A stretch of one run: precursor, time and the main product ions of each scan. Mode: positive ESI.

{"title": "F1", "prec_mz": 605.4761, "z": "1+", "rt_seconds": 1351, "Mz": [60.0793, 71.0484, 200.9581, 288.9174, 305.0208, 327.3320, 349.2295, 405.2154, 467.8085, 558.0079, 565.1114, 576.4596, 582.8746, 605.4746], "height": [9, 9, 9, 6, 5, 5, 9, 9, 8, 8, 7, 8, 6, 100]}

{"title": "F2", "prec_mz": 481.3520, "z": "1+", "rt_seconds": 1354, "Mz": [89.0596, 149.1303, 208.1376, 217.1167, 237.1417, 275.2188, 366.2872, 368.8023, 402.2595, 441.2899, 450.2211, 451.3763, 467.7478, 481.3496], "height": [4, 6, 6, 3, 3, 5, 3, 4, 3, 4, 2, 2, 5, 100]}

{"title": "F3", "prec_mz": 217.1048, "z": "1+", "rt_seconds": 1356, "Mz": [84.9580, 84.9736, 138.9795, 138.9950, 184.2032, 188.9349, 188.9641, 214.9775, 217.1035], "height": [34, 8, 26, 9, 35, 15, 3, 5, 100]}

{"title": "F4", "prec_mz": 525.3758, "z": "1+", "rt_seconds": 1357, "Mz": [60.0812, 90.9745, 192.8944, 231.1362, 259.9439, 283.1494, 311.2144, 314.9323, 340.2151, 380.7290, 454.3512, 485.3521, 496.3587, 525.3773], "height": [10, 5, 4, 6, 5, 7, 7, 7, 6, 5, 11, 4, 6, 100]}

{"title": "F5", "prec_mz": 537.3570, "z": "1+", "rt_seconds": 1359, "Mz": [80.9471, 85.1017, 148.0680, 154.9724, 155.0281, 197.0759, 247.0131, 284.0508, 292.8421, 309.0887, 323.0332, 325.2083, 380.2422, 521.9799], "height": [100, 59, 58, 61, 89, 84, 58, 61, 58, 36, 86, 48, 44, 43]}

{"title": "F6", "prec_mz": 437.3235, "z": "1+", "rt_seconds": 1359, "Mz": [90.9769, 193.0858, 197.1295, 217.1190, 220.9353, 274.7894, 292.8347, 302.8830, 304.8178, 316.7938, 318.7938, 337.1615, 405.1810, 437.3243], "height": [8, 9, 12, 7, 10, 8, 8, 11, 6, 9, 12, 7, 6, 100]}

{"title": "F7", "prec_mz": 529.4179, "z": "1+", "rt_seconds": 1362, "Mz": [73.0635, 85.1003, 90.9757, 220.9334, 327.9311, 334.9114, 350.8866, 369.9535, 374.3039, 415.1845, 431.3078, 444.3141, 461.2509, 529.4207], "height": [14, 9, 15, 10, 10, 19, 11, 16, 16, 13, 9, 12, 16, 100]}

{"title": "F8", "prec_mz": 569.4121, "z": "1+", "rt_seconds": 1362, "Mz": [83.0106, 84.9099, 89.0580, 117.0890, 128.0799, 145.1203, 322.2412, 380.8529, 383.2953, 437.3534, 457.2573, 462.9556, 495.0591, 495.3159], "height": [61, 58, 52, 76, 76, 49, 62, 64, 97, 57, 52, 49, 50, 100]}

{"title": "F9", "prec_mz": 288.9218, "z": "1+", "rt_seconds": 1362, "Mz": [71.0847, 83.0888, 89.0560, 90.9761, 91.1226, 199.8434, 233.0854, 259.1140, 282.1841], "height": [25, 9, 12, 100, 6, 7, 18, 12, 5]}

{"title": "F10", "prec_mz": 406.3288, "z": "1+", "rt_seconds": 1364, "Mz": [68.9940, 81.0163, 81.0682, 85.0630, 206.1501, 221.1740, 250.1725, 251.1782, 343.1902, 360.3212, 362.3305, 365.1433, 375.2900, 406.3302], "height": [30, 42, 59, 76, 42, 60, 51, 46, 33, 100, 47, 37, 34, 63]}

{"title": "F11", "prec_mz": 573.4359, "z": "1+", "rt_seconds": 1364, "Mz": [80.9473, 82.9434, 282.2538, 301.1438, 302.9338, 305.2641, 313.0524, 328.7507, 350.2482, 396.9183, 438.7844, 506.2048, 541.2819, 573.4318], "height": [10, 8, 6, 9, 5, 8, 8, 13, 11, 9, 9, 7, 5, 100]}

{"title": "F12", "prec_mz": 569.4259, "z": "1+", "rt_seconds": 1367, "Mz": [90.9771, 111.0049, 210.9058, 223.9650, 315.2287, 316.2267, 337.2095, 364.9301, 371.1664, 432.8493, 436.8326, 451.3315, 457.2527, 467.2454], "height": [100, 57, 29, 39, 39, 42, 40, 51, 45, 40, 41, 45, 33, 52]}

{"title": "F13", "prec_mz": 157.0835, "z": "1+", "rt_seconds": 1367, "Mz": [74.9280, 74.9514, 88.0126, 88.0406], "height": [63, 6, 100, 7]}

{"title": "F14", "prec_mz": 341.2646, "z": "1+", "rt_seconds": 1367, "Mz": [89.0590, 89.0752, 90.9765, 103.9381, 166.9399, 216.8484, 223.0964, 225.8857, 240.2296, 325.1693, 341.2688], "height": [37, 9, 17, 10, 31, 4, 20, 7, 19, 8, 100]}

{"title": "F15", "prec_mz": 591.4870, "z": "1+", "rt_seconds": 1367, "Mz": [80.9453, 96.9211, 136.9649, 158.9649, 267.1170, 361.2649, 457.0042, 494.7372, 523.2830, 526.7531, 558.4150, 579.0952, 579.3657, 591.4935], "height": [16, 18, 21, 26, 14, 18, 19, 21, 19, 11, 12, 55, 14, 100]}

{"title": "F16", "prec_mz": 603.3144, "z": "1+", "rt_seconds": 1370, "Mz": [90.9746, 96.9214, 114.8507, 189.0856, 264.9169, 348.8648, 379.2784, 462.3473, 476.3069, 522.0871, 564.2584, 571.3662, 596.9435, 603.3140], "height": [10, 7, 6, 13, 13, 18, 12, 13, 6, 6, 13, 9, 16, 100]}

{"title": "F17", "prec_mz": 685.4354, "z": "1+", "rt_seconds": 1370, "Mz": [83.0836, 261.1759, 355.0693, 402.1689, 432.8502, 435.1688, 478.3250, 496.3784, 519.4294, 540.8234, 603.3702, 618.1752, 648.6872, 685.4354], "height": [59, 51, 26, 25, 35, 21, 36, 22, 27, 27, 35, 47, 62, 100]}

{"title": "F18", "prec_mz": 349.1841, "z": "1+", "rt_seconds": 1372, "Mz": [81.0185, 144.9068, 151.9158, 151.9370, 163.0601, 163.1219, 193.0273, 234.0680, 251.1632, 251.1953, 280.1888, 282.8479, 293.1790, 349.1826], "height": [9, 1, 3, 1, 15, 1, 1, 12, 7, 1, 1, 7, 2, 100]}

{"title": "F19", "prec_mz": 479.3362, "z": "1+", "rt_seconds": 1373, "Mz": [90.9775, 123.9394, 163.0704, 206.8935, 253.9514, 256.2615, 278.8104, 282.7986, 342.1752, 365.2769, 406.3400, 423.3175, 441.7959, 479.3305], "height": [45, 42, 32, 31, 45, 26, 26, 29, 29, 37, 78, 25, 28, 100]}

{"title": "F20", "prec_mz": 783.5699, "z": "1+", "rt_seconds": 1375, "Mz": [146.9812, 184.0702, 288.9189, 304.8635, 308.8666, 578.5094, 613.6841, 622.1115, 642.3387, 724.4919, 727.5753, 747.6693, 752.6082, 783.5739], "height": [22, 13, 20, 10, 7, 26, 14, 15, 11, 9, 11, 10, 10, 100]}

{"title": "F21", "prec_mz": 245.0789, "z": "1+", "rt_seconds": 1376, "Mz": [84.9583, 133.1329, 156.8879, 164.9764, 172.9316, 183.2150, 185.8920, 190.9395, 213.8151, 213.8871, 232.8299, 245.0757], "height": [100, 5, 23, 39, 23, 31, 79, 27, 6, 11, 16, 87]}

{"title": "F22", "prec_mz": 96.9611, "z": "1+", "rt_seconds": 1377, "Mz": [62.9530, 62.9975, 70.0938, 72.9380, 78.9932, 79.0200], "height": [100, 6, 3, 32, 59, 5]}

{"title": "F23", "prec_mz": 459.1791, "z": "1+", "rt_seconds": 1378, "Mz": [66.9124, 170.0584, 239.8491, 261.7777, 267.8683, 284.1830, 284.2419, 293.1740, 307.0393, 339.7903, 340.1688, 340.7876, 346.2476, 459.1781], "height": [6, 3, 12, 8, 6, 4, 2, 20, 3, 2, 4, 2, 3, 100]}

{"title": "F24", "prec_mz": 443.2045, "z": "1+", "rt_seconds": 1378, "Mz": [64.9786, 80.9448, 84.0812, 107.9653, 107.9884, 142.9364, 206.8891, 271.9813, 317.7255, 321.0799, 336.8407, 370.8153, 384.8112, 443.2035], "height": [16, 11, 18, 23, 3, 21, 19, 3, 6, 6, 20, 15, 12, 100]}

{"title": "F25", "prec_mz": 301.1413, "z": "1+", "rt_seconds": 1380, "Mz": [81.0659, 95.0827, 99.9833, 127.8825, 127.9195, 172.8635, 172.8987, 174.8981, 187.8563, 200.8754, 220.7679, 221.2664, 230.8907, 256.1553], "height": [38, 32, 74, 84, 6, 82, 8, 39, 21, 100, 10, 20, 21, 48]}

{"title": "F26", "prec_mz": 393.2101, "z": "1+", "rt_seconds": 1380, "Mz": [84.9593, 84.9831, 85.0105, 90.9769, 235.8176, 257.1584, 266.1056, 309.8600, 318.1745, 318.2354, 335.1611, 362.2400, 363.1763, 393.2068], "height": [100, 13, 5, 39, 7, 13, 4, 19, 48, 5, 30, 50, 18, 89]}

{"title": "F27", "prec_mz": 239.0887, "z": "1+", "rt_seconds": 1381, "Mz": [93.9740, 136.9190, 137.0724, 137.1037, 140.9160, 143.9442, 154.0930, 157.0276, 162.9073, 163.9723, 164.9225, 165.9761, 204.8297, 204.8914], "height": [46, 48, 100, 8, 46, 4, 11, 21, 63, 17, 23, 30, 96, 8]}

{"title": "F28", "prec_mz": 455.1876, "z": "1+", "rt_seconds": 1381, "Mz": [80.9486, 80.9677, 277.9309, 288.1382, 295.7894, 333.1082, 347.3804, 358.9854, 362.7619, 407.8494, 407.9245, 414.8738, 455.1895], "height": [6, 2, 4, 5, 10, 2, 4, 3, 15, 23, 1, 3, 100]}

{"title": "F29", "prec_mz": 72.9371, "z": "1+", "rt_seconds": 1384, "Mz": [68.3361], "height": [100]}

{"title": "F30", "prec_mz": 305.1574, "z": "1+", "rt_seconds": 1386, "Mz": [80.9465, 84.9579, 90.9769, 126.9691, 157.8734, 163.1597, 172.8599, 201.8615, 215.8454, 221.0594, 242.8386, 256.8693, 286.7893, 305.1562], "height": [5, 5, 16, 10, 7, 4, 9, 14, 3, 5, 15, 6, 10, 100]}

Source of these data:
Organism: Homo sapiens
MS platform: 6540 Q-TOF LC/MS
Time: 16 h
Material: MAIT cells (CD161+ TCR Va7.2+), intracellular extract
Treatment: anti-CD3/CD28 antibodies
Project: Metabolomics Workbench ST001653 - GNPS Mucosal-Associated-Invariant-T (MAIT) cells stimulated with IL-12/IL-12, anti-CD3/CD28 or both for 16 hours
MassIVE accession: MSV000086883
